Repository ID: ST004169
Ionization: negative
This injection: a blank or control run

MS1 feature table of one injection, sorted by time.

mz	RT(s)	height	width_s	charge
216.915	1366	4.6e4	93	-
114.950	1368	1.5e5	254	-
119.024	1368	5.4e4	50	-
172.916	1368	1.9e4	11	-
176.934	1370	1.3e5	176	-
239.058	1372	6.5e4	153	-
132.055	1374	1.3e5	59	-
150.029	1374	6.1e4	54	-
131.033	1376	9.6e4	6	-
292.190	1378	1.5e5	10	-
95.024	1378	1.1e5	113	-
228.204	1380	1.4e5	20	-
171.013	1380	1.3e5	8	-
248.020	1380	1.3e5	16	-
257.238	1380	1.2e5	8	-
365.064	1382	1.7e5	18	-
160.075	1382	1.3e5	14	-
221.153	1382	1.1e5	12	-
152.011	1384	1.6e5	20	-
179.009	1384	1.5e5	16	-
163.024	1384	1.5e5	18	-
90.008	1384	1.1e5	14	-
122.992	1384	9.4e4	16	-
82.028	1384	8.1e4	66	-
188.004	1386	1.6e5	18	-
350.053	1386	1.3e5	18	-
156.011	1386	1.2e5	24	-
92.024	1386	9.4e4	102	-
392.027	1388	1.6e5	16	-
167.019	1388	1.6e5	34	-
290.042	1388	1.5e5	10	-
330.999	1388	1.5e5	34	-
170.995	1388	1.2e5	18	-
112.003	1388	9.3e4	28	-
302.042	1390	1.6e5	38	-
291.026	1390	1.3e5	8	-
306.036	1392	1.4e5	34	-
212.010	1392	1.2e5	16	-
133.064	1394	1.7e5	45	-
334.031	1394	9.5e4	24	-
204.023	1396	1.7e5	14	-
297.035	1396	1.4e5	22	-
317.052	1396	1.2e5	12	-
243.999	1396	1.1e5	14	-
260.042	1398	1.4e5	40	-
342.048	1398	1.4e5	32	-
220.036	1398	1.3e5	12	-
118.007	1402	1.7e5	26	-
276.015	1402	1.6e5	30	-
330.037	1402	1.5e5	28	-
307.021	1402	1.4e5	32	-
175.512	1402	1.4e5	24	-
395.026	1402	1.4e5	99	-
361.042	1404	1.6e5	44	-
242.015	1404	1.4e5	14	-
215.020	1404	1.2e5	22	-
123.018	1406	1.6e5	32	-
142.049	1406	1.5e5	34	-
74.023	1406	1.3e5	20	-
221.015	1406	1.2e5	14	-
164.001	1406	1.2e5	18	-
237.016	1406	1.1e5	24	-
182.963	1406	9.1e4	24	-
156.065	1408	1.3e5	34	-
95.024	1408	1.2e5	14	-
231.015	1408	1.1e5	24	-
151.038	1410	1.7e5	20	-
114.935	1410	1.4e5	22	-
123.001	1410	1.1e5	22	-
172.014	1410	1.0e5	48	-
206.046	1410	8.8e4	16	-
205.007	1412	1.7e5	46	-
378.073	1412	1.5e5	22	-
178.019	1412	1.5e5	63	-
278.007	1412	1.5e5	14	-
162.955	1412	1.4e5	62	-
93.000	1412	1.2e5	58	-
269.247	1412	1.2e5	43	-
181.010	1414	1.3e5	18	-
88.039	1414	1.2e5	16	-
140.940	1414	9.1e4	20	-
211.133	1414	7.4e4	16	-
96.976	1418	1.4e5	36	-
177.091	1418	1.2e5	12	-
278.042	1418	9.5e4	18	-
250.144	1418	9.1e4	20	-
392.027	1420	1.7e5	10	-
291.026	1420	1.4e5	24	-
118.008	1420	1.1e5	20	-
174.980	1420	1.0e5	22	-
125.096	1420	1.0e5	44	-
131.011	1420	9.1e4	12	-
237.090	1422	1.5e5	22	-
248.031	1422	1.3e5	16	-
340.040	1422	1.3e5	18	-
382.043	1422	1.2e5	22	-
116.024	1422	9.2e4	16	-
92.024	1426	1.5e5	75	-
182.963	1426	1.3e5	36	-
220.178	1426	1.2e5	24	-
